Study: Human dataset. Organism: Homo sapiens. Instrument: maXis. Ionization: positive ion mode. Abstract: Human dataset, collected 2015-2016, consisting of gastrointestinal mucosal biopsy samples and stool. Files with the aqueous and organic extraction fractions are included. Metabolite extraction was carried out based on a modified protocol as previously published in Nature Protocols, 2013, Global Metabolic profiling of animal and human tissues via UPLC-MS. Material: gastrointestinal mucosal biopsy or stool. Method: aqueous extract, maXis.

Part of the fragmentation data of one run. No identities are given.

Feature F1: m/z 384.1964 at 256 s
98.983	13
102.056	9
133.086	18
144.074	18
145.016	11
146.039	12
146.113	10
155.049	9
156.132	11
177.108	21
178.113	20
180.971	12
183.079	16
183.116	12
183.146	14
184.145	10
189.038	17
196.132	10
197.083	9
200.136	10
205.127	30
207.049	16
233.065	25
243.034	9
249.115	15
251.075	12
272.068	12
277.086	9
303.125	11
305.146	13
347.341	9
355.160	10
381.179	17
381.688	18
382.186	13
384.195	100

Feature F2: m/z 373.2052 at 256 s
97.062	23
110.069	38
132.078	36
133.084	65
144.070	43
164.103	21
171.108	21
177.109	100
190.122	23
199.089	20
207.131	20
210.111	20
217.095	29
221.111	30
221.132	34
229.918	21
244.092	20
246.936	20
251.921	21
259.143	20
280.130	20
288.972	20
296.036	20
313.933	20
326.273	21
331.167	24
348.167	26
355.955	21
362.147	28
364.185	20

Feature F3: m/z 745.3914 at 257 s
110.068	5
129.097	4
136.070	3
141.099	3
155.073	2
156.096	2
157.092	2
183.141	3
185.122	2
186.117	2
187.097	2
198.117	2
200.136	2
201.114	3
203.107	2
209.099	2
214.110	2
215.095	2
229.111	2
229.132	2
240.124	2
258.102	2
271.093	2
284.119	2
311.194	2
316.128	2
337.140	2
345.164	2
371.179	2
398.218	2
444.164	2
497.228	2
523.244	2
580.270	2
689.280	2
745.392	100

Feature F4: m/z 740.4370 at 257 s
110.068	23
129.096	43
131.070	16
132.070	20
133.080	100
169.091	25
173.084	18
175.093	14
177.106	98
178.107	19
183.140	15
186.080	18
187.099	24
199.099	21
200.136	20
201.119	31
213.076	18
217.073	14
221.131	14
226.105	18
226.147	17
240.089	15
242.139	15
264.134	15
266.152	16
355.145	15
371.135	16
387.217	16
410.255	15
580.819	15
632.271	15
653.650	14
723.410	32
724.412	21
737.420	16
740.437	46

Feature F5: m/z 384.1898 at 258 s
120.075	21
129.095	20
145.012	12
151.068	12
155.074	13
156.132	38
157.134	13
159.005	13
170.063	18
178.115	37
181.136	13
183.076	14
183.143	37
184.144	38
185.152	14
199.976	12
202.901	14
205.123	100
213.082	13
219.078	13
224.156	13
240.132	20
245.063	28
251.996	12
257.079	15
265.037	13
272.172	12
278.093	18
281.091	13
288.130	15
302.095	16
312.144	13
313.196	12
329.864	13
331.954	13
384.189	50

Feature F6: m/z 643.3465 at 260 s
102.059	53
104.059	15
110.075	29
114.060	13
120.085	19
129.107	73
130.053	13
136.082	25
141.109	13
153.108	14
169.105	17
174.106	14
183.159	16
197.134	13
199.078	22
201.115	15
217.088	21
217.133	15
219.088	19
229.070	13
229.114	16
230.158	28
237.133	24
243.108	27
245.088	25
246.085	16
247.086	13
263.150	100
264.149	24
334.189	13
342.137	13
358.138	18
376.179	15
489.262	16
602.042	17
606.233	13

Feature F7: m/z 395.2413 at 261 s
91.864	12
102.078	13
104.054	17
110.075	25
129.108	16
131.072	16
132.115	15
133.091	100
134.096	16
136.081	16
144.085	44
157.033	12
176.116	13
177.119	94
178.128	12
189.005	12
195.102	12
197.137	13
222.159	18
229.133	12
235.121	22
241.147	12
261.139	13
277.103	13
287.155	17
301.148	12
310.215	12
327.175	18
329.195	20
347.188	25

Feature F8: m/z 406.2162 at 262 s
102.068	3
120.079	11
133.086	7
144.076	5
145.015	4
158.087	4
166.086	4
177.111	7
178.117	5
199.092	4
205.015	3
213.085	5
217.106	5
218.092	4
221.135	5
226.140	4
227.105	3
240.146	7
249.110	3
251.082	7
261.124	5
277.098	4
319.190	3
321.128	4
341.191	4
344.142	3
381.190	5
385.650	4
403.206	4
403.710	6
404.210	8
406.216	100

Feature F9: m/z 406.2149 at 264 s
97.973	24
110.068	28
117.050	21
120.081	60
121.085	20
127.051	20
129.099	24
142.039	27
154.064	23
155.082	21
169.133	23
170.093	21
175.118	27
184.129	21
192.073	32
201.122	29
202.085	22
204.085	25
212.067	21
219.086	24
222.109	22
235.060	21
253.081	23
263.095	20
266.182	23
269.074	22
284.883	23
287.105	21
310.682	21
319.192	21
332.110	23
353.219	27
381.691	21
391.198	21
403.711	48
406.218	100

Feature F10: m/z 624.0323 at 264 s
393.969	2
455.986	2
475.992	2
477.988	4
540.005	11
558.015	4
622.029	100

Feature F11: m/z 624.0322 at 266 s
331.951	2
393.970	3
455.985	2
475.992	3
477.987	5
540.005	10
558.015	4
622.029	100
624.031	2

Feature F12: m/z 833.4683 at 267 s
110.079	2
120.080	4
129.102	3
133.084	6
136.077	3
171.149	3
177.110	3
178.114	3
185.162	3
186.076	3
195.114	2
201.120	2
211.089	2
217.080	4
229.148	2
230.109	3
231.096	3
244.129	3
254.150	2
298.138	3
314.179	3
331.157	3
342.128	3
388.103	4
438.226	2
498.209	3
610.848	2
644.012	3
646.333	2
659.652	2
695.962	3
728.366	3
772.269	3
785.678	2
830.519	3
833.469	100

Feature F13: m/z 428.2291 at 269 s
71.926	8
102.054	9
110.069	8
120.080	12
123.045	8
136.076	11
144.077	8
147.096	8
159.113	17
162.113	8
168.102	9
187.105	9
192.070	8
197.130	13
235.104	16
239.125	8
240.103	8
242.122	8
246.160	8
251.145	8
258.142	8
267.180	10
270.965	8
274.066	8
305.848	8
328.130	8
339.162	14
345.161	8
376.184	10
386.185	9
408.193	8
411.233	8
419.719	9
425.217	23
426.232	8
428.229	100

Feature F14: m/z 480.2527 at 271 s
93.075	17
129.103	21
144.078	16
146.097	19
155.082	23
176.125	23
189.042	30
196.084	42
202.124	21
207.053	38
218.093	20
226.069	16
228.105	17
233.070	56
234.068	19
240.112	23
251.079	58
255.170	21
260.137	16
277.093	47
278.096	21
294.156	17
321.118	21
391.158	16
414.699	17
425.221	21
436.206	44
447.234	47
447.733	39
450.759	17
458.223	28
458.721	37
463.256	21
471.250	58
471.747	24
480.250	100

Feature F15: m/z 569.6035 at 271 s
110.071	44
118.085	7
120.080	20
129.103	4
135.066	5
136.075	37
145.060	4
166.059	12
167.092	4
174.091	8
183.112	10
192.101	16
193.097	9
195.086	7
197.101	4
207.123	14
225.097	6
228.131	5
229.118	12
235.117	31
236.120	5
237.122	100
238.125	14
257.140	6
264.109	6
265.117	22
282.117	8
283.143	5
285.135	9
369.167	5
382.186	6
400.161	7
441.191	6
497.212	6
513.246	4
564.258	4

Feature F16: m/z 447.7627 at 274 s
98.008	30
101.939	32
102.065	55
110.072	46
120.080	100
122.068	31
124.079	35
129.103	89
130.105	32
135.825	30
143.116	30
144.075	33
147.108	46
152.058	55
159.091	43
160.057	32
168.103	33
171.114	33
177.112	66
196.083	68
197.124	33
213.084	47
218.097	34
226.117	31
277.090	29
304.935	33
305.191	35
325.157	35
328.652	35
349.176	39
370.152	36
373.214	30
389.156	31
404.228	34
419.239	35
425.225	34

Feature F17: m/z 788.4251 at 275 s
104.052	26
120.081	30
129.102	43
136.077	25
155.081	19
169.133	48
171.113	19
186.127	24
187.107	21
197.131	30
199.105	25
203.064	20
213.095	23
216.100	22
221.094	19
239.113	21
242.150	48
244.165	25
245.132	23
272.160	75
276.133	18
277.155	20
313.192	38
361.225	23
370.207	63
387.164	20
411.207	22
419.227	46
441.198	19
472.253	29
500.265	22
517.272	100
518.270	19
519.828	20
598.307	22
788.424	33

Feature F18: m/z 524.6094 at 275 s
102.055	28
104.066	28
110.072	100
120.081	39
129.100	82
130.084	33
132.101	76
136.076	43
170.114	34
173.129	41
182.117	29
186.120	35
187.109	35
197.103	37
203.064	38
207.110	35
213.093	37
226.154	34
227.101	38
229.135	37
233.075	36
240.141	41
258.154	36
277.091	36
283.125	29
284.138	35
294.078	29
317.998	31
453.743	28
462.388	29
469.251	46
481.587	29
488.227	34
515.271	79
515.773	79
516.269	38

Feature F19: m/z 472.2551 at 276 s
110.074	1
129.103	2
133.085	14
142.034	2
144.077	6
166.089	4
177.111	10
178.113	2
188.104	2
201.124	2
212.103	2
218.099	2
235.027	1
261.088	1
261.128	2
262.125	1
277.093	3
287.142	2
321.122	1
435.227	1
447.237	1
447.732	1
469.244	10
469.744	5
470.247	3
470.737	1
472.255	100

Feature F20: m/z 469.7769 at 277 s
89.059	9
129.101	15
133.085	100
134.088	16
141.107	11
144.077	29
147.111	9
166.090	27
174.072	10
177.111	85
188.102	20
196.081	12
199.092	17
207.053	10
218.096	15
221.137	23
222.141	15
233.068	27
240.109	14
251.080	20
262.124	11
277.095	18
306.150	9
321.124	13
393.210	10
447.236	12

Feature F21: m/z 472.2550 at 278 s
129.099	7
133.084	12
134.087	4
144.079	9
153.108	3
156.074	4
159.093	5
163.054	4
165.086	4
166.089	6
177.110	5
183.114	6
187.106	5
188.113	6
192.054	3
196.086	9
199.109	4
225.087	3
231.063	4
252.086	4
262.125	5
266.122	4
308.151	7
333.005	4
379.705	4
391.170	4
448.251	4
469.250	16
469.751	8
469.794	4
472.255	100

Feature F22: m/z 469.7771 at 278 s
102.067	51
110.072	36
121.106	27
124.075	26
124.090	25
125.102	25
129.071	26
133.085	100
144.076	43
158.104	26
166.085	58
175.099	26
177.109	47
182.050	26
183.151	25
199.176	39
213.083	32
221.143	32
226.081	25
227.111	29
233.073	40
240.112	52
276.124	26
277.098	39
282.140	25
283.197	27
293.032	26
303.115	26
305.157	42
344.201	27
347.166	46
351.100	27
375.841	27
386.299	29

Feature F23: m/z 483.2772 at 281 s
102.067	17
115.073	5
117.094	6
124.079	12
133.085	100
134.090	9
136.074	5
144.075	30
155.098	7
166.088	13
167.086	5
175.093	7
177.111	71
178.116	16
188.101	6
195.082	6
221.138	11
242.144	6
243.124	10
265.166	7
283.178	5
287.144	9
306.074	5
393.201	6
419.222	10
423.209	5
435.215	7
463.251	6
479.245	7

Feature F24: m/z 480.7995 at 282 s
102.067	18
103.028	7
124.080	22
129.102	9
133.085	100
134.086	8
142.091	7
144.075	14
146.091	17
148.062	7
155.095	15
175.093	7
177.112	38
178.113	11
182.899	7
187.106	7
199.117	7
221.136	19
223.154	7
253.091	10
260.109	8
303.133	8
318.260	8
334.180	8
350.183	9
391.165	7
392.189	7
405.202	7
406.669	7
463.251	13
479.243	19

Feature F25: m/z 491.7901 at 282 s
110.072	35
120.080	15
127.087	14
129.102	21
133.085	100
136.078	21
144.077	90
144.107	14
166.088	34
176.086	15
177.112	84
188.103	24
191.083	15
199.099	20
207.053	18
209.136	15
213.096	19
217.134	17
218.098	18
221.136	31
262.127	17
287.144	19
306.146	19
309.142	14
331.170	18
332.161	18
360.155	14
375.199	16
459.269	14
463.253	17
470.234	21

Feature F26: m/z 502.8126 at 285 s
102.067	14
115.078	4
124.080	10
129.105	3
131.070	4
133.086	100
134.088	4
144.076	15
155.098	14
164.103	4
166.089	6
175.097	4
177.111	64
178.113	5
188.102	8
199.095	4
201.120	3
221.138	15
229.152	6
243.115	4
265.164	8
283.174	4
287.142	5
305.153	4
309.190	4
324.153	3
391.197	3
435.226	4
479.247	7
501.271	8

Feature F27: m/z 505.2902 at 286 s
102.067	21
111.071	14
117.091	7
120.082	8
124.080	10
130.065	7
131.069	11
133.085	100
134.089	15
144.077	26
146.094	9
155.103	12
166.090	28
171.112	7
175.096	11
175.124	7
177.111	74
178.115	7
187.142	7
188.101	11
199.105	7
213.088	9
215.137	10
217.101	11
221.138	22
226.151	13
243.123	8
268.159	8
283.166	8
287.136	9
347.163	10
391.190	10
393.213	7
435.220	13
479.249	8
493.249	7

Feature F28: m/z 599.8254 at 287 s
120.082	55
129.103	75
130.101	46
136.072	55
146.025	39
155.081	40
169.133	87
170.141	24
174.088	24
183.111	30
185.091	28
185.123	29
187.105	25
197.129	39
201.121	54
206.091	26
213.087	55
215.101	44
215.140	25
216.130	46
226.151	43
227.102	57
229.153	100
231.042	25
233.062	33
237.168	24
243.141	28
286.177	49
301.120	37
312.154	72
316.152	35
372.196	25
373.204	25
444.240	24
502.247	25
538.289	27

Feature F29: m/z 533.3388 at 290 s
102.068	17
120.080	15
124.079	19
129.100	31
131.075	11
133.085	98
134.089	18
136.078	18
144.074	42
155.096	19
156.076	10
166.090	36
173.087	13
177.112	100
178.112	11
183.074	11
188.101	20
196.087	16
210.111	13
218.099	13
221.138	32
261.130	14
262.122	12
265.166	14
277.094	15
283.172	14
284.136	10
321.121	13
419.221	13
435.215	13
513.270	14
515.271	16
525.288	15
531.288	13

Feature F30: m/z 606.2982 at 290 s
110.071	78
120.080	51
129.102	100
130.067	28
136.074	59
137.081	28
143.077	32
155.081	33
156.077	29
166.059	49
173.128	27
181.093	25
185.090	28
186.087	32
186.126	34
209.109	27
212.102	29
213.088	39
217.135	28
226.153	25
231.149	38
235.115	41
238.120	37
246.088	34
272.164	29
330.124	26
353.177	26
369.218	29
370.175	26
382.193	27
407.230	29
538.286	44
539.286	30
548.276	26
554.781	29
601.294	30

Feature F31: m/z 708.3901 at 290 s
120.080	89
121.082	10
129.102	52
131.080	8
159.110	11
169.096	11
185.165	8
198.124	9
212.140	7
216.133	18
233.164	100
234.168	23
237.134	7
240.132	10
254.145	8
258.143	8
261.159	65
262.166	8
270.143	13
274.144	7
288.155	16
310.172	15
317.181	9
332.197	15
339.163	11
357.178	7
397.207	12
401.215	14
410.203	11
419.229	12
428.211	12
438.230	8
498.255	23
499.256	7
509.265	6
611.338	8

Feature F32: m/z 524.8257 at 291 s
102.067	26
114.094	13
120.079	17
124.078	21
129.100	49
131.068	14
133.086	100
136.079	21
141.062	18
144.079	15
155.096	19
160.140	13
166.088	24
168.105	13
170.065	13
175.096	16
177.113	40
185.092	13
185.129	18
196.108	14
197.123	17
211.113	16
221.130	13
243.125	21
261.129	14
279.127	22
281.067	13
287.142	16
298.173	13
312.109	13
331.192	14
375.190	18
463.239	13
479.253	14
481.264	15
523.278	21

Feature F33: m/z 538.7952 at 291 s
102.067	19
104.052	6
110.070	9
111.072	10
120.079	11
124.081	26
129.101	7
133.085	100
136.073	4
146.093	25
155.097	14
156.104	5
159.092	5
166.058	6
166.091	5
172.077	4
177.111	49
179.168	4
185.090	6
187.106	7
203.066	5
213.086	6
217.083	7
221.142	4
223.155	6
239.146	5
260.102	5
283.167	5
346.251	5
371.231	4
406.220	5
440.251	5
535.793	6
536.292	6
537.287	5
538.797	41

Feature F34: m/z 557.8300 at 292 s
102.067	16
120.079	6
122.062	6
124.080	14
129.101	9
131.069	6
133.085	100
144.077	56
146.091	8
155.096	8
166.090	45
175.096	9
177.111	79
178.113	11
188.102	20
196.088	6
199.093	8
210.114	10
221.136	22
222.140	6
240.112	6
243.118	11
262.125	6
265.165	7
277.095	7
331.168	6
375.199	8
479.243	6
535.284	8

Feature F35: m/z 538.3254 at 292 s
102.067	36
110.072	7
111.072	7
115.074	4
117.090	6
120.079	11
124.080	37
129.102	8
130.065	4
131.069	10
133.086	100
134.091	11
135.057	3
135.104	3
136.073	4
142.095	4
144.074	5
146.094	11
152.055	3
155.098	24
159.077	3
159.104	7
161.060	3
173.124	4
175.098	9
176.100	3
177.112	66
178.114	6
199.119	4
201.121	5
209.095	6
221.137	11
266.110	3
283.137	3
287.148	3
371.239	3

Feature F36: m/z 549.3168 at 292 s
102.067	13
110.071	5
111.070	5
117.091	5
120.081	10
124.080	14
127.087	4
129.102	8
131.069	7
133.085	100
134.089	8
135.091	4
144.076	30
146.093	6
155.097	12
166.088	23
167.088	4
173.129	4
175.096	6
177.111	66
178.114	10
188.100	17
210.117	6
221.136	19
265.163	7
287.146	7
309.189	6
331.169	5
375.196	8
391.189	6
435.216	4
507.275	5
525.280	4

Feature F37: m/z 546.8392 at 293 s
102.068	18
110.072	6
117.092	6
120.079	5
124.081	18
129.102	4
130.089	4
131.071	5
133.086	100
134.090	10
144.076	27
146.093	18
155.098	15
157.082	4
157.132	3
166.089	16
175.095	6
177.111	71
178.116	5
185.167	4
199.123	6
201.121	4
221.136	32
222.143	5
237.137	3
239.148	4
243.124	4
265.162	6
309.188	6
391.197	3
435.216	4
437.234	5
437.301	3
463.246	6
481.252	4
545.286	5

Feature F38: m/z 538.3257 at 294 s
102.067	44
104.054	7
111.074	5
120.080	9
124.081	20
127.085	7
129.100	9
130.102	6
131.068	5
133.085	100
134.087	11
135.099	8
137.077	6
142.093	5
144.071	5
146.094	6
155.098	13
157.139	8
171.114	6
177.112	22
184.092	5
186.122	5
195.083	7
197.162	5
200.136	6
209.137	5
214.153	6
221.135	6
226.114	8
227.094	6
237.132	6
254.890	5
280.132	5
352.236	8
368.704	5
382.250	7

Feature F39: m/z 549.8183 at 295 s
110.068	18
120.079	25
124.079	22
129.101	30
131.070	20
133.060	18
133.084	100
136.074	29
139.088	27
144.078	21
159.090	23
166.090	32
169.130	18
173.127	23
177.113	68
183.106	20
187.108	23
187.138	16
197.128	19
201.124	19
221.134	18
227.098	16
235.116	17
245.129	22
254.725	16
259.107	21
265.159	17
287.147	16
305.153	19
330.128	21
364.696	26
372.190	19
461.230	19
462.180	17
494.001	17
537.297	19

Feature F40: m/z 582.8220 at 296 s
129.101	3
133.085	9
134.090	2
144.077	11
159.092	2
166.088	6
177.111	9
178.115	1
188.100	4
189.107	1
210.117	2
221.137	3
285.122	2
287.141	2
299.139	4
420.227	1
463.249	1
525.283	1
551.303	2
568.241	2
579.307	1
579.818	4
580.319	2
580.827	2
582.822	100
